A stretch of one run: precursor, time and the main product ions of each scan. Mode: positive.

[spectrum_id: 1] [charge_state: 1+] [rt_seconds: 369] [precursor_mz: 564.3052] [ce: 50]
mz, rel. int.
70.065, 95
72.081, 100
116.071, 92
167.189, 87
182.025, 81
236.745, 76
311.366, 84
553.563, 92

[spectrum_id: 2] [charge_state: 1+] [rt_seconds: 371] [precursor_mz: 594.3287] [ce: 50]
mz, rel. int.
70.065, 100
127.087, 35
155.082, 45
171.952, 11
208.830, 11
308.161, 13
309.159, 26
454.793, 12

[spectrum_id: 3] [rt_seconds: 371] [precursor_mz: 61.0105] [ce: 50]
mz, rel. int.
42.034, 2
45.987, 9
47.867, 1
49.296, 1
61.011, 100

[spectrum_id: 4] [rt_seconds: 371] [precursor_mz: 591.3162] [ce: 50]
mz, rel. int.
70.065, 9
72.348, 6
86.128, 5
97.464, 6
103.193, 5
138.995, 5
164.632, 5
228.417, 100
285.004, 5

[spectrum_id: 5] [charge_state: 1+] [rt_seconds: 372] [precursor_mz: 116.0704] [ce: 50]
mz, rel. int.
70.065, 100
116.071, 19

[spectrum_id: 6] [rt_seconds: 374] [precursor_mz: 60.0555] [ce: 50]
mz, rel. int.
43.029, 25
60.056, 100

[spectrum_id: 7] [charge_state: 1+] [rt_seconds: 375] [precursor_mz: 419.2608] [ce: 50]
mz, rel. int.
54.413, 6
60.055, 60
74.771, 5
86.097, 14
127.758, 6
128.239, 6
137.341, 6
202.094, 7
228.417, 100

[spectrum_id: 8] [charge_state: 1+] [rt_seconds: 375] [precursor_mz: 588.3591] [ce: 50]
mz, rel. int.
70.065, 16
72.081, 13
77.199, 10
85.849, 10
97.823, 11
109.483, 11
124.370, 10
228.423, 100
380.488, 12

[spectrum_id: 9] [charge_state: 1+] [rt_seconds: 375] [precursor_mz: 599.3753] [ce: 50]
mz, rel. int.
70.065, 100
86.097, 57
125.071, 48
209.128, 93
225.127, 43
226.156, 50
423.979, 43

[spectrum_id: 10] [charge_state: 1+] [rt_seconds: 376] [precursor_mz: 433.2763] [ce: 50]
mz, rel. int.
60.056, 45
64.564, 16
74.566, 17
81.626, 16
81.920, 16
93.191, 18
104.658, 16
109.967, 15
228.353, 20
228.415, 100
229.662, 18

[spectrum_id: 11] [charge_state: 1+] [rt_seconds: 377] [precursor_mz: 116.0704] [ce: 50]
mz, rel. int.
70.065, 100
116.070, 21

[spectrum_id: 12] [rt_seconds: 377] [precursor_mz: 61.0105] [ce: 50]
mz, rel. int.
44.026, 13
44.032, 25
45.987, 9
61.011, 100

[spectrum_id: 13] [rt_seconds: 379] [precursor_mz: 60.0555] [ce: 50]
mz, rel. int.
43.029, 25
60.056, 100

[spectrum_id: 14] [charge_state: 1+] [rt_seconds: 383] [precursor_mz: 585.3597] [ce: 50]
mz, rel. int.
70.065, 100
209.129, 61
226.155, 99
358.326, 48

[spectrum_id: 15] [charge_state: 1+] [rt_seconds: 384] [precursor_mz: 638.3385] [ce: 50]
mz, rel. int.
70.065, 100
116.070, 48
136.076, 38
149.938, 29
215.138, 29
238.024, 27
471.909, 33

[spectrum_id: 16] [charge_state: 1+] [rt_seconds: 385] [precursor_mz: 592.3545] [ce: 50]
mz, rel. int.
111.100, 73
131.846, 100
153.073, 76
461.984, 81

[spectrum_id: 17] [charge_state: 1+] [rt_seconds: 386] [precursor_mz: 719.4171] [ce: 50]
mz, rel. int.
84.044, 79
86.097, 100
138.081, 44
207.104, 42
215.139, 77

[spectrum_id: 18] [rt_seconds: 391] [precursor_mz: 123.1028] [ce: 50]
mz, rel. int.
57.053, 7
59.068, 15
69.103, 4
69.971, 4
76.094, 100
100.903, 4

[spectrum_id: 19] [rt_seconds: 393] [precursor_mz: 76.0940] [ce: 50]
mz, rel. int.
58.065, 5
59.068, 100
60.067, 17
76.094, 88

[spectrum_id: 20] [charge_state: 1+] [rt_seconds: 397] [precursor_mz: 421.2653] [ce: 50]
mz, rel. int.
72.733, 21
93.144, 24
228.427, 100
276.998, 21
285.998, 22

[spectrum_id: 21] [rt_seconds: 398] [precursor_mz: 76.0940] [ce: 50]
mz, rel. int.
42.033, 2
58.065, 3
59.068, 100
60.067, 14
76.094, 78

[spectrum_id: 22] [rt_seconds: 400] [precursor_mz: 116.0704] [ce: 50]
mz, rel. int.
70.065, 100
116.070, 22

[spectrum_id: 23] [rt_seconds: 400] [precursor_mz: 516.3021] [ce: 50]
mz, rel. int.
70.065, 100
84.081, 35
111.143, 39
127.108, 31
292.974, 37

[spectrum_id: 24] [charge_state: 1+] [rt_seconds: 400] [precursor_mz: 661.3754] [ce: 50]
mz, rel. int.
70.065, 100
183.149, 22
185.979, 15

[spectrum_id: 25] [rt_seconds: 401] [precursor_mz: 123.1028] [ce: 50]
mz, rel. int.
59.068, 20
76.094, 100

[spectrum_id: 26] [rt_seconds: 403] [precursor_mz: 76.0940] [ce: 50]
mz, rel. int.
58.065, 2
59.068, 100
60.067, 16
76.094, 85

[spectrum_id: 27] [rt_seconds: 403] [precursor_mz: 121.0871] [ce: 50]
mz, rel. int.
74.078, 100
104.057, 9
121.086, 26

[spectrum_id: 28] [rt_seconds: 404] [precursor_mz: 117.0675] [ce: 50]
mz, rel. int.
70.065, 28
71.068, 100
72.081, 4

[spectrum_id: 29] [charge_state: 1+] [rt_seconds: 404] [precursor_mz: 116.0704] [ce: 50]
mz, rel. int.
70.065, 100
116.070, 22

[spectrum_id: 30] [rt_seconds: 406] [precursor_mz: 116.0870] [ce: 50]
mz, rel. int.
70.065, 100

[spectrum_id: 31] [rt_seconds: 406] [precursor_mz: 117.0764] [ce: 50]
mz, rel. int.
70.065, 29
71.068, 100
72.081, 2
117.074, 26

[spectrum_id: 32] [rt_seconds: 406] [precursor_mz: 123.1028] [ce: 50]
mz, rel. int.
57.053, 4
58.037, 4
59.068, 17
74.078, 6
76.094, 100
95.049, 4
105.074, 5

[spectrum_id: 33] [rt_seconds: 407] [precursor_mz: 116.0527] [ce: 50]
mz, rel. int.
70.065, 100

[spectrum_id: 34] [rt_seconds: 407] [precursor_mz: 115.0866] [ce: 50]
mz, rel. int.
70.065, 100

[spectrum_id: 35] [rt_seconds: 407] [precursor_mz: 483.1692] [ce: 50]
mz, rel. int.
52.821, 21
53.286, 20
70.065, 35
70.465, 22
71.869, 17
84.711, 19
98.315, 21
110.071, 100
228.411, 88
459.131, 21

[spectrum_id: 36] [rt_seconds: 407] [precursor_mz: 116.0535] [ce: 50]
mz, rel. int.
70.065, 100

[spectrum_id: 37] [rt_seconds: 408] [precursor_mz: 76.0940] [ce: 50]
mz, rel. int.
44.847, 3
46.512, 3
52.811, 3
58.065, 4
59.068, 100
60.067, 15
69.870, 2
76.094, 75

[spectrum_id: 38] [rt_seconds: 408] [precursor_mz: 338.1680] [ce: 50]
mz, rel. int.
92.965, 27
138.052, 33
197.089, 38
241.117, 89
294.143, 46
338.171, 100

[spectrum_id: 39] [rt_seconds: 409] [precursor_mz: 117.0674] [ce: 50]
mz, rel. int.
70.065, 29
71.068, 100

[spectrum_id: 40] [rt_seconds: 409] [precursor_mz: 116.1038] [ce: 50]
mz, rel. int.
70.065, 100

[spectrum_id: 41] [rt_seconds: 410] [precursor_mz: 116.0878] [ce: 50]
mz, rel. int.
70.065, 100

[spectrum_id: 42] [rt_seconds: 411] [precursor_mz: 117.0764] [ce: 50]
mz, rel. int.
70.065, 28
71.068, 100
117.074, 26

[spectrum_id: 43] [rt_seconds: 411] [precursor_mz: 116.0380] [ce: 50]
mz, rel. int.
70.065, 100

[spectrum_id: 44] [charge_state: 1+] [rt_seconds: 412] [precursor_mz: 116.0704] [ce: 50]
mz, rel. int.
70.065, 100
116.071, 21

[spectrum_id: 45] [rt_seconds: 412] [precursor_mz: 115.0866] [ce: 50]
mz, rel. int.
70.065, 100

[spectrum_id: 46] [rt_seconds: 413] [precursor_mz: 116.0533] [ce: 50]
mz, rel. int.
70.065, 100

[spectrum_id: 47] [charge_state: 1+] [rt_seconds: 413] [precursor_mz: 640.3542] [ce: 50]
mz, rel. int.
72.081, 70
86.097, 100
158.087, 41
185.164, 36
247.944, 36
279.305, 33
523.707, 33
631.488, 34

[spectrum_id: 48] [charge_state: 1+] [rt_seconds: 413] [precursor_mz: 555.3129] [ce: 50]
mz, rel. int.
70.065, 100
70.928, 7
213.125, 16
215.140, 11
359.906, 8

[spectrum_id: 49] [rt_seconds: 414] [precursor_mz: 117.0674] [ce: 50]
mz, rel. int.
70.065, 28
71.068, 100

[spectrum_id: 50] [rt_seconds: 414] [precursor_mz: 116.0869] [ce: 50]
mz, rel. int.
70.065, 100

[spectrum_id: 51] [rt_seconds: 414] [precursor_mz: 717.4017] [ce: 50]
mz, rel. int.
86.096, 56
139.816, 16
183.149, 100
211.144, 25
261.145, 15
358.200, 31
423.279, 15

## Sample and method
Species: Escherichia coli
MS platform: Thermo Orbitrap Exploris 240
Treatment: untreated growth control
Time: 4 h
Strain: clinical isolate
Material: culture supernatant
Project: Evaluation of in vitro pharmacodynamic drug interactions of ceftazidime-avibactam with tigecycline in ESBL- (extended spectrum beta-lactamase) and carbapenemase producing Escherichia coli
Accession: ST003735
